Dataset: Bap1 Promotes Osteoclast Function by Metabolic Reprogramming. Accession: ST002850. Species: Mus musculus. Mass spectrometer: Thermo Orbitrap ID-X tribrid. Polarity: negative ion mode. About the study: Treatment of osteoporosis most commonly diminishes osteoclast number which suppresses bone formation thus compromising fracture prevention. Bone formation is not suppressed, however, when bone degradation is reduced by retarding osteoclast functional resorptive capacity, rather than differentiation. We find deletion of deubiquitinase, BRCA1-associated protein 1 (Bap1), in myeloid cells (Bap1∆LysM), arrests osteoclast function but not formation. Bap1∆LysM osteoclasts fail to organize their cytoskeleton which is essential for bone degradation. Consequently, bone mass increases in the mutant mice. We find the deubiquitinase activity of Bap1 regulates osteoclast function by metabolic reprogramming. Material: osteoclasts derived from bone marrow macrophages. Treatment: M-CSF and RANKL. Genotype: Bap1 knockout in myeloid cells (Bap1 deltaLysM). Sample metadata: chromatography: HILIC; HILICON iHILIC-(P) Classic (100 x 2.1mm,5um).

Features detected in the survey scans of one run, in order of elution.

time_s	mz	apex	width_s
487	277.130	1.9e3	16
487	146.036	1.8e3	22
487	172.098	1.8e3	90
487	131.036	1.8e3	16
487	128.072	1.6e3	222
487	135.056	1.6e3	39
487	303.233	1.6e3	20
487	160.052	1.5e3	24
487	203.056	1.5e3	11
487	134.061	1.5e3	54
487	140.072	1.4e3	18
487	177.067	1.3e3	33
487	158.046	1.3e3	20
488	130.087	2.7e4	7
488	306.077	2.0e4	14
488	787.106	1.9e4	9
488	91.040	1.5e4	20
488	281.249	1.5e4	18
488	272.089	1.4e4	9
488	917.221	1.4e4	7
488	135.045	1.2e4	56
488	304.061	1.2e4	9
488	227.202	1.2e4	20
488	173.495	1.2e4	13
488	338.049	1.1e4	9
488	80.965	1.1e4	33
488	709.115	8.0e3	11
488	114.020	7.9e3	37
488	279.233	7.1e3	20
488	152.786	7.0e3	9
488	269.212	6.4e3	14
488	667.063	6.3e3	9
488	187.098	5.4e3	24
488	297.244	5.1e3	13
488	73.029	5.1e3	18
488	120.057	4.6e3	22
488	144.067	4.3e3	18
488	120.067	4.2e3	15
488	699.125	4.2e3	9
488	161.045	4.1e3	20
